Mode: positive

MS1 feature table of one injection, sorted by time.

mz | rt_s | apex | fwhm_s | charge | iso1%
112.014 | 1082 | 3.0e1 | 8 | - | -
155.994 | 1082 | 1.8e1 | 3 | - | -
230.894 | 1082 | 1.4e1 | 4 | - | -
129.956 | 1082 | 1.3e1 | 4 | - | -
145.930 | 1083 | 3.5e1 | 11 | - | -
149.958 | 1083 | 3.3e1 | 4 | - | -
110.967 | 1083 | 9.1e0 | 5 | - | -
313.904 | 1083 | 8.0e0 | 4 | - | -
335.797 | 1083 | 7.9e0 | 4 | - | -
186.419 | 1084 | 8.1e0 | 3 | - | -
304.887 | 1084 | 4.4e1 | 7 | - | -
256.891 | 1084 | 2.8e1 | 8 | - | -
125.468 | 1084 | 9.1e0 | 5 | - | -
238.375 | 1085 | 1.2e1 | 4 | - | -
100.508 | 1085 | 1.6e1 | 4 | - | -
185.919 | 1085 | 1.5e1 | 8 | - | -
111.522 | 1085 | 7.1e0 | 10 | - | -
318.794 | 1086 | 3.0e1 | 8 | - | -
236.940 | 1086 | 1.1e1 | 3 | - | -
160.967 | 1086 | 1.0e1 | 3 | - | -
131.933 | 1087 | 1.3e1 | 5 | - | -
115.969 | 1087 | 5.1e1 | 20 | - | -
276.901 | 1087 | 3.4e1 | 11 | - | -
101.967 | 1087 | 8.1e0 | 5 | - | -
409.795 | 1088 | 1.7e1 | 4 | - | -
293.853 | 1088 | 1.2e1 | 5 | - | -
435.716 | 1088 | 8.1e0 | 4 | - | -
112.960 | 1088 | 3.3e1 | 15 | - | -
248.860 | 1088 | 1.5e1 | 3 | - | -
187.962 | 1088 | 1.0e1 | 4 | - | -
480.721 | 1089 | 3.3e1 | 8 | - | -
247.869 | 1089 | 2.4e1 | 4 | - | -
235.873 | 1089 | 1.3e1 | 5 | - | -
288.896 | 1090 | 1.8e1 | 3 | - | -
262.862 | 1090 | 1.7e1 | 4 | - | -
361.796 | 1090 | 1.0e1 | 4 | - | -
244.869 | 1090 | 4.1e1 | 16 | - | -
453.781 | 1090 | 3.1e1 | 5 | - | -
117.935 | 1090 | 3.0e1 | 3 | - | -
129.956 | 1090 | 9.1e0 | 6 | - | -
304.890 | 1091 | 2.9e1 | 3 | - | -
217.860 | 1091 | 1.8e1 | 8 | - | -
200.997 | 1091 | 1.5e1 | 5 | - | -
110.521 | 1091 | 1.3e1 | 2 | - | -
105.962 | 1091 | 8.1e0 | 5 | - | -
303.885 | 1093 | 2.6e1 | 3 | - | -
509.712 | 1093 | 2.1e1 | 7 | - | -
193.925 | 1093 | 1.5e1 | 5 | - | -
126.967 | 1093 | 1.4e1 | 2 | - | -
141.002 | 1093 | 1.1e1 | 6 | - | -
156.971 | 1093 | 2.9e1 | 6 | - | -
276.899 | 1093 | 2.4e1 | 3 | - | -
130.004 | 1093 | 8.8e0 | 4 | - | -
103.959 | 1093 | 7.1e0 | 5 | - | -
263.868 | 1094 | 4.8e1 | 17 | - | -
256.886 | 1094 | 2.8e1 | 5 | - | -
107.954 | 1094 | 7.3e0 | 4 | - | -
143.961 | 1095 | 4.9e1 | 12 | - | -
184.981 | 1095 | 1.7e1 | 4 | - | -
288.892 | 1096 | 1.3e1 | 4 | - | -
125.966 | 1096 | 9.1e0 | 3 | - | -
187.961 | 1096 | 1.2e1 | 7 | - | -
129.951 | 1096 | 7.1e0 | 3 | - | -
100.509 | 1097 | 1.6e1 | 8 | - | -
406.780 | 1097 | 1.3e1 | 4 | - | -
361.797 | 1097 | 1.0e1 | 3 | - | -
201.011 | 1097 | 7.1e0 | 3 | - | -
159.968 | 1097 | 5.1e1 | 14 | - | -
145.932 | 1098 | 3.3e1 | 6 | - | -
112.955 | 1099 | 2.4e1 | 11 | - | -
140.959 | 1099 | 2.0e1 | 4 | - | -
158.002 | 1099 | 1.5e1 | 11 | - | -
143.965 | 1100 | 4.2e1 | 5 | - | -
318.796 | 1100 | 1.7e1 | 9 | - | -
131.973 | 1100 | 9.1e0 | 4 | - | -
245.863 | 1100 | 7.1e0 | 5 | - | -
145.936 | 1101 | 4.2e1 | 4 | - | -
277.894 | 1101 | 8.1e0 | 5 | - | -
453.784 | 1102 | 1.6e1 | 6 | - | -
108.962 | 1102 | 1.1e1 | 19 | - | -
129.958 | 1102 | 8.8e0 | 5 | - | -
408.792 | 1103 | 2.9e1 | 4 | - | -
182.980 | 1103 | 5.8e1 | 5 | - | -
261.857 | 1104 | 7.1e0 | 3 | - | -
287.887 | 1104 | 3.7e1 | 4 | - | -
310.854 | 1104 | 7.1e0 | 3 | - | -
143.958 | 1105 | 3.8e1 | 5 | - | -
139.965 | 1105 | 5.2e1 | 20 | - | -
276.903 | 1106 | 1.6e1 | 4 | - | -
156.966 | 1106 | 1.5e1 | 8 | - | -
264.870 | 1107 | 9.1e0 | 5 | - | -
137.962 | 1108 | 1.3e1 | 4 | - | -
143.961 | 1108 | 4.7e1 | 5 | - | -
145.929 | 1108 | 3.1e1 | 4 | - | -
408.779 | 1108 | 2.6e1 | 4 | - | -
100.934 | 1108 | 2.1e1 | 8 | - | -
241.883 | 1109 | 1.6e1 | 2 | - | -
305.893 | 1109 | 1.1e1 | 4 | - | -
163.938 | 1109 | 1.1e1 | 6 | - | -
146.935 | 1110 | 2.3e1 | 3 | - | -
246.863 | 1110 | 5.8e1 | 7 | - | -
262.862 | 1110 | 1.5e1 | 5 | - | -
158.002 | 1110 | 1.3e1 | 8 | - | -
100.508 | 1110 | 1.1e1 | 3 | - | -
107.952 | 1111 | 1.6e1 | 9 | - | -
217.864 | 1111 | 1.1e1 | 2 | - | -
145.956 | 1112 | 2.3e1 | 7 | - | -
258.884 | 1112 | 5.0e1 | 5 | - | -
102.013 | 1113 | 1.1e1 | 6 | - | -
126.968 | 1114 | 1.0e1 | 3 | - | -
100.934 | 1115 | 2.0e1 | 9 | - | -
287.890 | 1115 | 1.5e1 | 5 | - | -
453.779 | 1115 | 1.2e1 | 6 | - | -
130.968 | 1116 | 5.9e1 | 25 | - | -
217.861 | 1117 | 8.1e0 | 4 | - | -
114.964 | 1118 | 2.1e1 | 9 | - | -
140.960 | 1118 | 1.0e1 | 5 | - | -
111.028 | 1118 | 8.1e0 | 7 | - | -
143.960 | 1119 | 4.5e1 | 13 | - | -
102.090 | 1119 | 7.1e0 | 8 | - | -
304.880 | 1119 | 1.2e1 | 5 | - | -
258.892 | 1120 | 3.7e1 | 5 | - | -
140.997 | 1120 | 1.3e1 | 6 | - | -
111.969 | 1121 | 1.2e1 | 5 | - | -
146.940 | 1121 | 2.9e1 | 7 | - | -
107.949 | 1122 | 1.6e1 | 6 | - | -
135.948 | 1123 | 3.2e1 | 23 | - | -
116.948 | 1124 | 8.7e0 | 6 | - | -
408.781 | 1124 | 1.7e1 | 5 | - | -
145.933 | 1125 | 4.7e1 | 9 | - | -
163.943 | 1127 | 1.6e1 | 12 | - | -
146.939 | 1127 | 2.3e1 | 4 | - | -
111.025 | 1127 | 8.1e0 | 4 | - | -
139.961 | 1128 | 2.7e1 | 6 | - | -
112.955 | 1129 | 1.0e1 | 4 | - | -
106.992 | 1130 | 8.1e0 | 9 | - | -
128.955 | 1131 | 4.4e1 | 3 | - | -
146.936 | 1131 | 1.9e1 | 5 | - | -
111.971 | 1131 | 9.9e0 | 12 | - | -
139.966 | 1132 | 2.7e1 | 7 | - | -
143.961 | 1133 | 3.8e1 | 9 | - | -
102.012 | 1133 | 7.1e0 | 5 | - | -
107.952 | 1134 | 2.0e1 | 18 | - | -
144.962 | 1134 | 8.1e0 | 4 | - | -
137.962 | 1134 | 8.1e0 | 4 | - | -
186.958 | 1135 | 2.9e1 | 8 | - | -
145.931 | 1135 | 4.4e1 | 6 | - | -
258.885 | 1135 | 2.6e1 | 3 | - | -
139.968 | 1136 | 3.0e1 | 10 | - | -
159.969 | 1136 | 2.0e1 | 4 | - | -
128.951 | 1137 | 3.7e1 | 7 | - | -
303.880 | 1139 | 8.1e0 | 4 | - | -
117.935 | 1140 | 4.9e1 | 46 | - | -
107.956 | 1140 | 2.3e1 | 5 | - | -
235.866 | 1140 | 1.1e1 | 6 | - | -
246.866 | 1140 | 1.8e1 | 4 | - | -
128.952 | 1141 | 4.0e1 | 8 | - | -
195.921 | 1141 | 1.3e1 | 5 | - | -
101.965 | 1141 | 8.1e0 | 6 | - | -
107.952 | 1143 | 2.2e1 | 8 | - | -
159.968 | 1143 | 1.6e1 | 5 | - | -
111.966 | 1143 | 7.1e0 | 5 | - | -
143.957 | 1143 | 3.1e1 | 4 | - | -
195.914 | 1143 | 1.3e1 | 9 | - | -
163.940 | 1144 | 1.6e1 | 9 | - | -
114.971 | 1146 | 1.1e1 | 5 | - | -
241.882 | 1147 | 1.1e1 | 5 | - | -
408.776 | 1147 | 9.1e0 | 4 | - | -
107.954 | 1147 | 2.7e1 | 5 | - | -
258.880 | 1148 | 2.2e1 | 4 | - | -
112.957 | 1148 | 7.1e0 | 6 | - | -
135.946 | 1149 | 4.4e1 | 23 | - | -
146.935 | 1149 | 1.7e1 | 4 | - | -
100.930 | 1150 | 1.6e1 | 11 | - | -
146.939 | 1150 | 2.7e1 | 8 | - | -
139.967 | 1150 | 2.3e1 | 3 | - | -
163.939 | 1151 | 1.3e1 | 5 | - | -
130.966 | 1151 | 3.3e1 | 11 | - | -
145.929 | 1151 | 3.1e1 | 4 | - | -
142.962 | 1152 | 2.5e1 | 10 | - | -
145.934 | 1154 | 4.9e1 | 22 | - | -
111.966 | 1154 | 7.1e0 | 2 | - | -
117.932 | 1155 | 4.0e1 | 5 | - | -
112.953 | 1155 | 1.2e1 | 4 | - | -
130.016 | 1155 | 7.1e0 | 4 | - | -
408.786 | 1156 | 1.1e1 | 4 | - | -
107.951 | 1157 | 2.1e1 | 11 | - | -
145.930 | 1159 | 3.7e1 | 4 | - | -
116.950 | 1160 | 8.4e0 | 8 | - | -
195.911 | 1160 | 8.1e0 | 4 | - | -
111.027 | 1161 | 7.1e0 | 3 | - | -
135.945 | 1162 | 3.8e1 | 9 | - | -
100.933 | 1162 | 1.4e1 | 4 | - | -
263.871 | 1163 | 1.4e1 | 4 | - | -
117.937 | 1164 | 4.2e1 | 4 | - | -
107.953 | 1165 | 1.8e1 | 5 | - | -
117.933 | 1166 | 3.2e1 | 5 | - | -
262.861 | 1166 | 1.4e1 | 5 | - | -
146.938 | 1166 | 1.3e1 | 4 | - | -
184.985 | 1168 | 1.2e1 | 3 | - | -
